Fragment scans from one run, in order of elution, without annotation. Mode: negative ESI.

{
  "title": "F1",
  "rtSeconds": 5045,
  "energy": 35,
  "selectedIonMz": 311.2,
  "ions": {"169.9": 7, "183.0": 100, "184.0": 23, "197.0": 15, "212.0": 4, "239.4": 4, "247.3": 11, "249.2": 29, "265.2": 4, "267.3": 32, "283.3": 6, "293.3": 67, "311.3": 23}
}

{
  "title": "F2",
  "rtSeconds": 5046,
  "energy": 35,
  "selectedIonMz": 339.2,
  "ions": {"183.1": 29, "197.1": 5, "295.2": 10, "321.2": 100, "323.4": 12}
}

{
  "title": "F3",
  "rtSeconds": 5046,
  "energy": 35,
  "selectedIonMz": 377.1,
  "ions": {"113.0": 16, "161.0": 67, "179.0": 100, "202.0": 10, "215.1": 6, "221.1": 14, "262.9": 34, "281.0": 15, "285.4": 11, "293.1": 7, "297.2": 10, "315.3": 16, "334.4": 7, "341.2": 61, "344.3": 11, "353.0": 10, "358.4": 37, "359.1": 41}
}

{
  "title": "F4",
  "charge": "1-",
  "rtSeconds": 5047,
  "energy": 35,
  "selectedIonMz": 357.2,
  "ions": {"323.2": 12, "339.4": 100, "341.3": 7}
}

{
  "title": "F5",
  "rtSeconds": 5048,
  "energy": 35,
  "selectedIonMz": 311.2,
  "ions": {"182.9": 100, "184.0": 17, "197.1": 15, "211.2": 5, "225.0": 4, "239.2": 6, "247.3": 6, "249.3": 10, "253.3": 4, "267.3": 25, "293.2": 65, "311.2": 22}
}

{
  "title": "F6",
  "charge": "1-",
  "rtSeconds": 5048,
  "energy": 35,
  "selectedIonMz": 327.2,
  "ions": {"125.0": 9, "185.1": 13, "207.3": 12, "251.2": 83, "255.4": 10, "265.3": 33, "267.3": 7, "269.4": 6, "283.2": 20, "285.4": 4, "291.1": 9, "309.2": 100}
}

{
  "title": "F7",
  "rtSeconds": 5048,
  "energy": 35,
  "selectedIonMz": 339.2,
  "ions": {"183.0": 24, "295.3": 10, "321.2": 100, "323.3": 17}
}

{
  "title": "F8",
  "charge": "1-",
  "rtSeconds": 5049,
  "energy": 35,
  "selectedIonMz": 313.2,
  "ions": {"183.2": 5, "197.2": 15, "199.5": 5, "213.1": 4, "227.2": 6, "249.3": 9, "251.3": 40, "253.3": 21, "267.2": 10, "269.2": 24, "293.2": 4, "295.3": 100, "297.3": 7}
}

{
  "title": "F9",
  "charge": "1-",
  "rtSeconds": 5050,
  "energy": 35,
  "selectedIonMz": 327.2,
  "ions": {"171.2": 8, "184.9": 12, "199.1": 4, "207.1": 6, "214.1": 6, "239.2": 5, "243.3": 6, "249.2": 5, "251.2": 92, "255.2": 15, "258.9": 4, "265.3": 30, "267.3": 11, "269.7": 5, "283.1": 17, "291.1": 9, "308.7": 21, "309.4": 100}
}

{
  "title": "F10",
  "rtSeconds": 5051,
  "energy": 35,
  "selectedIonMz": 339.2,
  "ions": {"183.1": 27, "184.0": 5, "293.3": 5, "295.3": 8, "321.3": 100, "323.3": 12}
}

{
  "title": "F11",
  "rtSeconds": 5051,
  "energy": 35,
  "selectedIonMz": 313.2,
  "ions": {"183.3": 19, "184.2": 4, "185.1": 21, "197.2": 14, "249.1": 8, "251.3": 37, "253.2": 16, "267.3": 14, "269.2": 29, "277.2": 4, "285.2": 4, "295.2": 100, "296.2": 6, "297.2": 10}
}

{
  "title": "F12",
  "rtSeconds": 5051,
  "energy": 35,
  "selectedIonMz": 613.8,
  "ions": {"324.5": 11, "383.8": 28, "442.3": 13, "457.1": 9, "473.4": 17, "478.3": 32, "500.2": 21, "503.2": 11, "517.1": 19, "539.5": 11, "566.6": 14, "567.3": 10, "569.5": 42, "579.5": 13, "586.0": 12, "595.4": 100, "596.2": 41, "596.8": 10}
}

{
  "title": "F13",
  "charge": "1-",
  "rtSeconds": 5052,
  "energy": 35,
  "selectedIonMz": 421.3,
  "ions": {"199.2": 10, "223.0": 7, "253.2": 8, "315.5": 9, "321.4": 15, "325.2": 17, "325.8": 14, "329.1": 8, "339.1": 22, "341.5": 7, "357.4": 76, "360.7": 10, "375.1": 61, "377.3": 9, "385.0": 13, "389.3": 16, "403.3": 100, "404.1": 13}
}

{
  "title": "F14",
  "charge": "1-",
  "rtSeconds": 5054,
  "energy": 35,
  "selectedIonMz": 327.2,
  "ions": {"184.4": 5, "185.0": 9, "200.1": 4, "207.2": 19, "251.3": 100, "265.3": 24, "269.2": 6, "279.3": 6, "281.3": 5, "283.2": 18, "291.6": 4, "309.3": 71, "311.3": 6}
}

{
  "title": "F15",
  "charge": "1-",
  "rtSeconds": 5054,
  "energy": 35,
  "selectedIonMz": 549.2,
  "ions": {"290.1": 6, "339.0": 8, "353.2": 8, "391.4": 8, "393.1": 5, "453.1": 11, "459.7": 5, "476.3": 4, "486.4": 4, "487.4": 4, "489.1": 9, "491.0": 9, "503.3": 100, "505.4": 13, "506.2": 19, "513.0": 13, "530.5": 28, "531.3": 20}
}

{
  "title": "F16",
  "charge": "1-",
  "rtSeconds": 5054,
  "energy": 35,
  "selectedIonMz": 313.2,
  "ions": {"183.1": 11, "185.1": 11, "186.1": 4, "197.3": 21, "199.3": 10, "213.2": 6, "241.2": 12, "251.3": 32, "253.3": 11, "267.2": 19, "268.5": 7, "269.3": 21, "271.2": 6, "295.3": 100, "297.3": 13}
}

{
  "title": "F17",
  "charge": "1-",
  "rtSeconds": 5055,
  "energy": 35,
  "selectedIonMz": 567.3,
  "ions": {"495.2": 8, "505.4": 100, "523.4": 34}
}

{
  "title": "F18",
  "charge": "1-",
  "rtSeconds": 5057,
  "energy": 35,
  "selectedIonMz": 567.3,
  "ions": {"495.2": 4, "505.4": 100, "522.9": 7, "523.5": 35, "549.6": 5}
}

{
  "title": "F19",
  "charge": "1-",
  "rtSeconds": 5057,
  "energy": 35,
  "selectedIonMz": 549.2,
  "ions": {"369.1": 5, "457.4": 5, "503.1": 100, "511.3": 5, "514.6": 7, "530.7": 9}
}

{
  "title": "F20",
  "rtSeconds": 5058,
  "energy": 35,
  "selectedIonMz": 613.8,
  "ions": {"262.9": 29, "345.3": 29, "355.3": 37, "392.1": 30, "451.5": 44, "477.7": 37, "503.4": 25, "523.9": 52, "527.4": 29, "566.2": 23, "567.2": 35, "568.3": 22, "570.1": 19, "576.2": 24, "577.2": 22, "578.0": 17, "595.3": 100, "596.0": 30}
}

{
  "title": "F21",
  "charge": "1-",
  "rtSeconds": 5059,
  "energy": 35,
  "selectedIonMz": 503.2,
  "ions": {"161.0": 59, "179.0": 20, "221.0": 30, "263.1": 12, "323.2": 100, "341.3": 35, "383.5": 11, "413.1": 26, "419.2": 10, "430.6": 15, "433.0": 14, "433.9": 10, "442.8": 13, "444.2": 24, "447.7": 11, "457.0": 22, "461.3": 18, "484.8": 11}
}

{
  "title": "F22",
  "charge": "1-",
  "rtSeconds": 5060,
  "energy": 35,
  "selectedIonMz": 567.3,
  "ions": {"479.5": 4, "505.3": 100, "523.5": 30, "550.3": 5}
}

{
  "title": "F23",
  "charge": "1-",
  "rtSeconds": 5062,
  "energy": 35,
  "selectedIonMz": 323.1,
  "ions": {"100.9": 17, "113.0": 30, "119.0": 8, "125.0": 5, "130.9": 6, "142.9": 17, "161.0": 100, "179.0": 12, "203.1": 10, "220.9": 16, "233.0": 78, "235.1": 6, "275.0": 6, "293.3": 6, "305.2": 42}
}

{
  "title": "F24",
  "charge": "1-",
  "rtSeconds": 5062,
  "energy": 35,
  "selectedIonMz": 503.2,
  "ions": {"143.0": 8, "160.9": 8, "178.9": 26, "221.1": 21, "258.2": 9, "323.2": 100, "341.2": 19, "359.3": 12, "379.5": 7, "413.2": 12, "430.9": 12, "442.6": 17, "449.2": 8, "457.3": 25, "459.4": 29, "463.5": 14, "480.6": 10, "485.0": 37}
}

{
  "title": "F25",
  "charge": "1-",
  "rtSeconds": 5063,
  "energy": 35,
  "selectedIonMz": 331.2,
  "ions": {"234.9": 5, "251.4": 12, "269.4": 4, "271.2": 4, "285.2": 8, "287.1": 10, "295.1": 14, "313.3": 100}
}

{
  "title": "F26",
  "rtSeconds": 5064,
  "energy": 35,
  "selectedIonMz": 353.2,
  "ions": {"259.3": 18, "291.2": 17, "307.2": 8, "309.2": 13, "317.8": 7, "335.3": 100, "337.3": 27}
}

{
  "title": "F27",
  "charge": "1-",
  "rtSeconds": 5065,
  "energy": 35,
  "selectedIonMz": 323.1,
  "ions": {"101.0": 18, "113.0": 25, "125.0": 6, "130.9": 7, "143.1": 29, "161.0": 100, "179.0": 16, "197.1": 4, "203.1": 13, "221.1": 15, "233.1": 77, "235.1": 7, "275.2": 9, "293.1": 7, "305.1": 59}
}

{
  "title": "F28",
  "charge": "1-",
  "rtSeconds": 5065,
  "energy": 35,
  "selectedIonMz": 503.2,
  "ions": {"160.9": 32, "178.9": 39, "221.1": 23, "263.1": 18, "279.3": 18, "323.1": 100, "341.2": 45, "375.4": 16, "413.2": 17, "425.2": 16, "429.5": 14, "456.6": 32, "457.7": 14, "458.8": 13, "460.0": 17, "484.5": 40, "485.4": 38, "494.6": 14}
}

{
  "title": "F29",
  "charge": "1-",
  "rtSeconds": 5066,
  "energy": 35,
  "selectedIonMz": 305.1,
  "ions": {"96.7": 11, "101.0": 16, "112.9": 20, "125.0": 24, "126.9": 16, "143.0": 76, "161.0": 48, "179.0": 12, "181.3": 10, "184.9": 19, "197.0": 21, "215.1": 15, "249.1": 10, "261.1": 15, "263.1": 11, "275.2": 16, "285.9": 19, "287.1": 100}
}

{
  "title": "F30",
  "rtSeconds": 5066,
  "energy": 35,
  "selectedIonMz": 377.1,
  "ions": {"160.9": 71, "179.0": 100, "220.9": 7, "229.4": 8, "249.6": 6, "251.2": 11, "263.0": 35, "281.0": 22, "289.1": 12, "323.1": 18, "331.0": 15, "333.2": 8, "339.3": 19, "341.1": 81, "349.2": 15, "357.0": 8, "358.4": 57, "359.4": 37}
}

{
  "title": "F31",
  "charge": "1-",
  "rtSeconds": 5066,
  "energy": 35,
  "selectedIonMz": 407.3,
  "ions": {"389.3": 100}
}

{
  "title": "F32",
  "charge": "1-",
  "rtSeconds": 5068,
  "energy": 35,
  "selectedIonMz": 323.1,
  "ions": {"100.9": 23, "110.8": 4, "113.0": 27, "119.0": 7, "124.9": 5, "130.9": 5, "142.9": 32, "159.1": 5, "160.9": 100, "167.1": 7, "179.1": 16, "203.1": 15, "215.0": 6, "221.1": 17, "233.0": 87, "235.1": 9, "275.2": 7, "305.1": 60}
}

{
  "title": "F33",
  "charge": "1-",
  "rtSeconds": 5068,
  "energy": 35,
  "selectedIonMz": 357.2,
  "ions": {"271.2": 4, "285.2": 4, "313.2": 4, "323.4": 15, "339.3": 100, "341.3": 14}
}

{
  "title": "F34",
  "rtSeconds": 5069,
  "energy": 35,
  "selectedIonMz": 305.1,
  "ions": {"100.9": 18, "112.8": 15, "125.0": 18, "143.0": 99, "155.1": 17, "161.0": 35, "167.0": 15, "179.0": 37, "185.1": 19, "197.2": 19, "215.0": 44, "245.2": 17, "260.6": 19, "275.0": 14, "277.2": 14, "284.9": 28, "286.2": 34, "287.1": 100}
}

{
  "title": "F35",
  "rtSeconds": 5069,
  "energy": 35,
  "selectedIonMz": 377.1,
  "ions": {"142.9": 11, "160.9": 57, "179.0": 100, "220.9": 11, "251.1": 9, "262.9": 14, "281.0": 9, "285.2": 17, "319.2": 8, "328.5": 10, "330.8": 21, "333.2": 13, "341.1": 65, "342.4": 9, "345.3": 9, "347.1": 19, "359.0": 63, "359.8": 13}
}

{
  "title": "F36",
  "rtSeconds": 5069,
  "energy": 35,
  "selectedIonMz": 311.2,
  "ions": {"170.1": 5, "183.0": 100, "184.0": 20, "197.0": 14, "247.2": 5, "249.4": 15, "267.2": 21, "293.2": 51, "311.2": 15}
}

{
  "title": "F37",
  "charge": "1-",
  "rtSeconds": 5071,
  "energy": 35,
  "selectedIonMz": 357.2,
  "ions": {"285.3": 4, "299.3": 6, "323.4": 15, "339.3": 100, "341.2": 11}
}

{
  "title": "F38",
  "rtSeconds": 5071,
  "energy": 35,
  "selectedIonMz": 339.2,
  "ions": {"170.0": 5, "183.0": 34, "184.0": 4, "196.8": 4, "295.3": 11, "321.4": 100, "323.4": 14}
}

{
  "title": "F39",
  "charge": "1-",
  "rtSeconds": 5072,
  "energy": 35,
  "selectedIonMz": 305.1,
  "ions": {"96.8": 14, "100.9": 15, "113.0": 11, "124.9": 48, "126.9": 23, "142.8": 100, "161.0": 30, "167.0": 12, "169.3": 21, "197.0": 21, "215.0": 42, "217.2": 15, "245.1": 29, "259.1": 12, "261.0": 43, "275.1": 22, "286.4": 41, "287.1": 52}
}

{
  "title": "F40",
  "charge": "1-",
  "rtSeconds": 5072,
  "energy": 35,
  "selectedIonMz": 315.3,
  "ions": {"239.3": 6, "253.3": 14, "267.3": 12, "269.2": 100, "271.3": 7, "297.3": 28}
}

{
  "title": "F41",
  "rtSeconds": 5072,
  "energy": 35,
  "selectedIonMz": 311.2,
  "ions": {"170.1": 5, "182.9": 100, "183.9": 18, "197.1": 17, "225.3": 5, "243.0": 4, "247.3": 7, "249.3": 22, "253.3": 4, "267.2": 18, "269.3": 5, "293.2": 74, "311.3": 17}
}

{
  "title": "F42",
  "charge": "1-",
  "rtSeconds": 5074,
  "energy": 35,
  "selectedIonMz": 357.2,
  "ions": {"257.2": 4, "271.3": 6, "285.3": 4, "313.2": 7, "323.2": 21, "339.3": 100, "341.4": 11}
}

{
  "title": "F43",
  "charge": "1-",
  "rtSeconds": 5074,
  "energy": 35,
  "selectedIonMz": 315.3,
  "ions": {"253.4": 10, "267.3": 11, "269.3": 100, "270.2": 4, "297.3": 15}
}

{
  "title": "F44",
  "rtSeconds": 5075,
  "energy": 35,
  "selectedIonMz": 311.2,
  "ions": {"183.0": 100, "184.0": 16, "197.1": 8, "212.2": 6, "239.1": 7, "249.2": 19, "267.2": 19, "269.2": 4, "293.2": 59, "311.3": 18}
}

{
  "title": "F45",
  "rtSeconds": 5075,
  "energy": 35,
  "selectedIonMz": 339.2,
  "ions": {"183.0": 22, "184.0": 4, "295.2": 7, "321.3": 100, "323.4": 16}
}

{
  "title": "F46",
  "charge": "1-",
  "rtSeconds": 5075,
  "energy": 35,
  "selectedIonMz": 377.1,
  "ions": {"161.1": 18, "179.0": 100, "215.1": 10, "221.0": 22, "263.0": 17, "281.2": 5, "285.3": 27, "305.2": 4, "318.2": 5, "319.0": 5, "331.1": 6, "333.4": 15, "334.3": 4, "335.4": 5, "341.1": 55, "345.3": 5, "358.5": 28, "359.4": 34}
}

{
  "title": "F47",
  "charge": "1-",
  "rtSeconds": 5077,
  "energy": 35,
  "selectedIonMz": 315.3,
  "ions": {"253.3": 7, "267.3": 12, "269.3": 100, "297.3": 12}
}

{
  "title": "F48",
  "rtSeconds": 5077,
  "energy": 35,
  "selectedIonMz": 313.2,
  "ions": {"183.0": 13, "185.0": 19, "197.3": 16, "199.2": 11, "213.3": 4, "249.2": 9, "251.3": 47, "253.3": 22, "267.3": 15, "269.4": 26, "271.0": 4, "285.2": 4, "295.2": 100, "297.3": 13, "313.2": 6}
}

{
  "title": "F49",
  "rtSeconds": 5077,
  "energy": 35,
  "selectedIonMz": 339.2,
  "ions": {"183.0": 24, "198.1": 4, "275.4": 5, "295.3": 11, "321.3": 100, "323.3": 14}
}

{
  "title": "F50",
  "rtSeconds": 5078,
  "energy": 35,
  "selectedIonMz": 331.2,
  "ions": {"199.2": 6, "251.2": 7, "253.2": 6, "269.2": 5, "271.1": 6, "285.2": 5, "295.4": 7, "299.2": 4, "313.3": 100, "315.4": 7, "316.1": 4}
}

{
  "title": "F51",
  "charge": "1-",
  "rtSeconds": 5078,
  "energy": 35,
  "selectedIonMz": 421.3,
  "ions": {"148.9": 7, "153.1": 5, "237.0": 6, "241.3": 6, "257.5": 6, "271.2": 20, "321.4": 17, "325.3": 49, "339.4": 27, "343.4": 6, "357.3": 94, "359.4": 15, "374.7": 29, "375.3": 27, "377.2": 36, "385.4": 10, "403.4": 100, "404.3": 16}
}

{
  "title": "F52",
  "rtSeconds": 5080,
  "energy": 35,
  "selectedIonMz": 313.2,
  "ions": {"183.2": 8, "184.9": 10, "197.3": 16, "199.2": 13, "249.2": 6, "251.3": 25, "253.3": 17, "267.2": 8, "269.3": 39, "283.4": 5, "295.3": 100, "297.3": 12}
}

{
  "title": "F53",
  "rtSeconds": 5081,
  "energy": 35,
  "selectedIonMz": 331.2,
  "ions": {"235.2": 5, "251.2": 7, "269.2": 5, "285.1": 5, "287.2": 5, "313.3": 100}
}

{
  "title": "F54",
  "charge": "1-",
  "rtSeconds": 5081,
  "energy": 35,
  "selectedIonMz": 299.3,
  "ions": {"164.1": 10, "237.4": 9, "255.2": 22, "263.4": 28, "271.1": 5, "281.4": 100, "283.0": 6, "284.0": 33}
}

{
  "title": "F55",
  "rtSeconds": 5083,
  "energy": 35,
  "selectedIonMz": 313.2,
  "ions": {"183.2": 11, "184.6": 14, "185.3": 6, "197.2": 12, "199.3": 6, "213.3": 7, "251.2": 37, "253.3": 34, "267.2": 9, "269.3": 36, "277.2": 7, "293.3": 5, "294.2": 4, "295.3": 100, "297.2": 11}
}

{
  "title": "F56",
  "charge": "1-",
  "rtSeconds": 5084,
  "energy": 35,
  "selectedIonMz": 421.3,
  "ions": {"189.1": 8, "277.1": 10, "323.3": 8, "325.2": 13, "339.4": 31, "341.0": 14, "342.9": 10, "353.2": 17, "357.4": 95, "358.4": 7, "375.0": 39, "377.3": 34, "385.1": 6, "389.2": 6, "393.5": 10, "403.2": 100, "404.7": 8, "414.4": 14}
}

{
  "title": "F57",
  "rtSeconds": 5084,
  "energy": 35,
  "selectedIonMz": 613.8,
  "ions": {"243.0": 31, "389.2": 19, "422.3": 33, "425.4": 32, "451.5": 15, "452.5": 100, "477.0": 14, "512.0": 31, "523.1": 22, "525.0": 17, "529.1": 27, "539.2": 25, "543.4": 14, "546.2": 28, "567.3": 45, "569.4": 32, "576.5": 24, "595.4": 71}
}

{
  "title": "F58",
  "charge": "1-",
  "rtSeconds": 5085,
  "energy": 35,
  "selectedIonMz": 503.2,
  "ions": {"161.0": 34, "178.9": 73, "221.1": 65, "262.9": 28, "281.1": 22, "323.2": 100, "341.1": 59, "353.2": 22, "396.4": 11, "411.1": 12, "413.2": 19, "419.2": 11, "429.5": 23, "442.3": 12, "457.6": 18, "484.9": 90, "485.8": 50, "493.8": 19}
}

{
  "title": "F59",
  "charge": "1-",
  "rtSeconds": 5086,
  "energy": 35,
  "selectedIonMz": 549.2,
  "ions": {"207.1": 9, "297.4": 4, "319.3": 8, "474.7": 4, "489.0": 7, "503.2": 100, "506.1": 24, "519.2": 4, "521.3": 4, "530.7": 34, "531.5": 15}
}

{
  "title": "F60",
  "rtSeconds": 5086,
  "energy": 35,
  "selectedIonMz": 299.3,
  "ions": {"141.1": 4, "185.0": 6, "186.1": 4, "199.1": 6, "211.4": 4, "227.2": 10, "237.3": 10, "251.4": 6, "253.1": 26, "253.7": 8, "254.7": 15, "255.4": 20, "256.1": 5, "263.3": 5, "270.9": 5, "281.3": 100, "282.0": 7, "283.0": 18}
}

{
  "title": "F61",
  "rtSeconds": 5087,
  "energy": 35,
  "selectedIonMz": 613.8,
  "ions": {"264.8": 31, "271.5": 36, "385.2": 33, "390.1": 60, "440.3": 38, "451.2": 40, "493.4": 57, "509.2": 35, "525.3": 100, "553.2": 75, "566.2": 44, "568.0": 35, "578.2": 36, "592.0": 30, "595.2": 86, "595.9": 49, "596.6": 96, "605.0": 46}
}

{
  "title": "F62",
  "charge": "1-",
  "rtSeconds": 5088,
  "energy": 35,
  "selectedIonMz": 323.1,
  "ions": {"101.0": 25, "113.0": 30, "124.9": 4, "131.0": 7, "143.0": 27, "159.0": 4, "160.9": 100, "179.0": 22, "203.1": 15, "215.1": 4, "221.1": 16, "233.1": 90, "235.2": 11, "245.2": 5, "275.1": 6, "279.2": 5, "293.2": 8, "305.2": 53}
}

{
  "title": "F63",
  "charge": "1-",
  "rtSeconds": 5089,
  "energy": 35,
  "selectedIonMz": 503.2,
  "ions": {"161.0": 49, "179.1": 80, "221.1": 34, "263.1": 28, "281.2": 34, "322.7": 12, "323.3": 100, "329.8": 13, "341.2": 76, "350.3": 13, "353.3": 76, "383.3": 14, "413.2": 53, "457.4": 26, "459.2": 27, "467.3": 16, "484.8": 44, "485.5": 13}
}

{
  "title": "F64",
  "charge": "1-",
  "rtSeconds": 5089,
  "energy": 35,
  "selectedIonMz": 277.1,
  "ions": {"107.0": 13, "115.1": 4, "121.0": 22, "127.0": 45, "133.9": 97, "135.0": 26, "146.9": 11, "187.0": 8, "205.2": 20, "233.2": 100, "235.1": 7, "259.2": 25}
}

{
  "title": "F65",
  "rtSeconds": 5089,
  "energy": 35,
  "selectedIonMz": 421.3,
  "ions": {"139.0": 16, "155.0": 17, "166.9": 11, "220.2": 13, "283.3": 10, "325.3": 85, "330.8": 8, "335.2": 8, "339.2": 6, "341.3": 61, "349.5": 73, "357.5": 100, "375.1": 48, "377.4": 11, "385.2": 14, "403.3": 90}
}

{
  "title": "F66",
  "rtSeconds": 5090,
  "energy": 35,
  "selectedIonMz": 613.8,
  "ions": {"263.0": 33, "269.3": 22, "270.1": 27, "311.2": 42, "333.5": 23, "341.2": 41, "345.2": 35, "411.0": 51, "430.1": 30, "449.5": 34, "451.6": 57, "463.3": 30, "514.2": 29, "521.3": 32, "540.2": 33, "568.1": 100, "569.4": 51, "595.5": 99}
}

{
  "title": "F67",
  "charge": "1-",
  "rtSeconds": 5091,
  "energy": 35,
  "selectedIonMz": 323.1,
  "ions": {"101.0": 27, "112.9": 36, "119.1": 4, "124.9": 5, "130.9": 7, "143.0": 22, "161.0": 100, "179.0": 15, "203.0": 19, "214.9": 7, "221.1": 21, "233.1": 86, "235.1": 7, "263.1": 5, "275.1": 8, "293.0": 4, "305.1": 56}
}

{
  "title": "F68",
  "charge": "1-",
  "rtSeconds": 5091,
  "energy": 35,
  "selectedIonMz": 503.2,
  "ions": {"161.1": 16, "178.9": 26, "221.3": 13, "263.2": 24, "323.2": 100, "325.1": 13, "340.2": 8, "340.9": 11, "341.5": 20, "353.3": 11, "355.2": 8, "381.3": 16, "413.4": 15, "447.5": 11, "449.4": 8, "457.3": 16, "464.0": 16, "485.3": 21}
}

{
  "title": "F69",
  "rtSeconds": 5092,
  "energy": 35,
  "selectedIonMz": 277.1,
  "ions": {"107.0": 7, "121.0": 38, "127.1": 46, "134.0": 100, "135.0": 33, "147.1": 7, "187.0": 5, "205.1": 27, "217.1": 4, "231.0": 7, "233.2": 99, "235.4": 6, "259.1": 20}
}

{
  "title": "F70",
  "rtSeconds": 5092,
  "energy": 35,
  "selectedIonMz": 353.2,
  "ions": {"183.1": 7, "259.3": 13, "291.3": 14, "309.4": 10, "325.3": 4, "335.2": 100, "336.1": 4, "337.3": 19}
}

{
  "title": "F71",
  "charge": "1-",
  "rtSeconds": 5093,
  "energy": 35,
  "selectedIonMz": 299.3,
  "ions": {"92.9": 9, "118.8": 7, "175.2": 6, "184.9": 13, "204.9": 7, "227.2": 10, "237.2": 18, "239.2": 17, "253.2": 64, "254.6": 11, "255.3": 41, "263.4": 13, "267.1": 8, "271.3": 11, "273.1": 8, "280.2": 14, "281.3": 100, "283.2": 32}
}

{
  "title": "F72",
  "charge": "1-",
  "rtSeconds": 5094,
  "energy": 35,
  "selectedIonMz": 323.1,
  "ions": {"101.0": 20, "113.0": 31, "119.0": 4, "124.9": 7, "143.0": 24, "161.0": 100, "167.0": 5, "179.0": 15, "203.0": 14, "221.1": 12, "233.0": 80, "235.1": 8, "275.2": 7, "279.3": 5, "287.2": 5, "293.1": 5, "305.2": 50}
}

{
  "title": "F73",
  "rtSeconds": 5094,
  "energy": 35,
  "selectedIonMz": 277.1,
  "ions": {"107.1": 7, "120.9": 23, "127.1": 60, "134.0": 84, "135.0": 32, "146.9": 8, "187.0": 4, "205.2": 33, "233.1": 100, "235.5": 8, "249.2": 6, "259.2": 29}
}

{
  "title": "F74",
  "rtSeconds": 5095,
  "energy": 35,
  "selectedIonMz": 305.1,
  "ions": {"112.9": 25, "125.1": 34, "126.9": 24, "134.9": 15, "140.9": 14, "143.0": 84, "151.0": 20, "160.9": 34, "179.0": 24, "209.2": 14, "215.2": 43, "233.2": 14, "245.2": 26, "261.1": 34, "275.1": 23, "285.0": 35, "286.3": 48, "287.2": 100}
}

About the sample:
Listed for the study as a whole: food metagenome, blank sample
Acquired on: LTQ-FT (Thermo Fisher Scientific)
This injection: organism: food metagenome; food: Honey
Study: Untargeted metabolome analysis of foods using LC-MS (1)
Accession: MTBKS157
